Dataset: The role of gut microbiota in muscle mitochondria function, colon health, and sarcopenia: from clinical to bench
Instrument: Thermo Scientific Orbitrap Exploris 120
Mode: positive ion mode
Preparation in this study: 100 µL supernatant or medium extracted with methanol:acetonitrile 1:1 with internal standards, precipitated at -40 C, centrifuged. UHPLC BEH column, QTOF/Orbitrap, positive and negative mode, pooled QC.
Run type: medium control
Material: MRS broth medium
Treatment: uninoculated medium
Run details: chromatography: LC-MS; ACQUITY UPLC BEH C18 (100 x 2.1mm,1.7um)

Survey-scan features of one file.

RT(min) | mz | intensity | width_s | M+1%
4.30 | 743.4 | 2.1e6 | 4 | 43
4.30 | 684.3 | 1.5e6 | 3 | 42
4.30 | 619.3 | 1.5e6 | 5 | -
4.30 | 619.8 | 1.3e6 | 4 | -
4.30 | 882.4 | 1.2e6 | 3 | 40
4.30 | 772.3 | 7.8e5 | 6 | -
4.30 | 621.8 | 7.1e5 | 4 | -
4.30 | 255.1 | 7.0e5 | 6 | -
4.31 | 722.3 | 2.8e6 | 3 | 39
4.31 | 690.4 | 2.5e6 | 4 | 34
4.31 | 427.2 | 1.7e6 | 5 | -
4.31 | 938.4 | 1.7e6 | 3 | 65
4.31 | 806.4 | 1.3e6 | 4 | 47
4.31 | 684.9 | 1.1e6 | 3 | -
4.31 | 427.7 | 8.6e5 | 5 | -
4.31 | 410.2 | 7.2e5 | 6 | -
4.31 | 519.2 | 6.3e5 | 4 | -
4.32 | 631.2 | 3.8e6 | 3 | 42
4.32 | 356.7 | 1.9e6 | 5 | -
4.32 | 712.4 | 1.8e6 | 3 | 38
4.32 | 257.2 | 1.1e6 | 3 | -
4.32 | 746.4 | 9.0e5 | 5 | 40
4.32 | 983.4 | 6.9e5 | 3 | 43
4.32 | 1096.5 | 6.6e5 | 3 | -
4.32 | 854.9 | 6.4e5 | 4 | -
4.32 | 376.2 | 5.9e5 | 5 | -
4.32 | 357.2 | 5.8e5 | 5 | -
4.32 | 305.2 | 5.7e5 | 5 | -
4.32 | 767.4 | 5.6e5 | 7 | -
4.32 | 422.2 | 5.6e5 | 6 | -
4.32 | 83.5 | 5.5e5 | 3 | -
4.33 | 462.2 | 4.3e6 | 4 | 23
4.33 | 852.4 | 2.3e6 | 5 | 77
4.33 | 548.3 | 1.3e6 | 7 | 31
4.33 | 397.7 | 1.1e6 | 3 | -
4.33 | 616.3 | 7.1e5 | 4 | -
4.33 | 956.5 | 6.7e5 | 3 | 53
4.33 | 794.3 | 6.3e5 | 4 | -
4.33 | 957.0 | 5.9e5 | 3 | -
4.33 | 503.2 | 5.7e5 | 4 | -
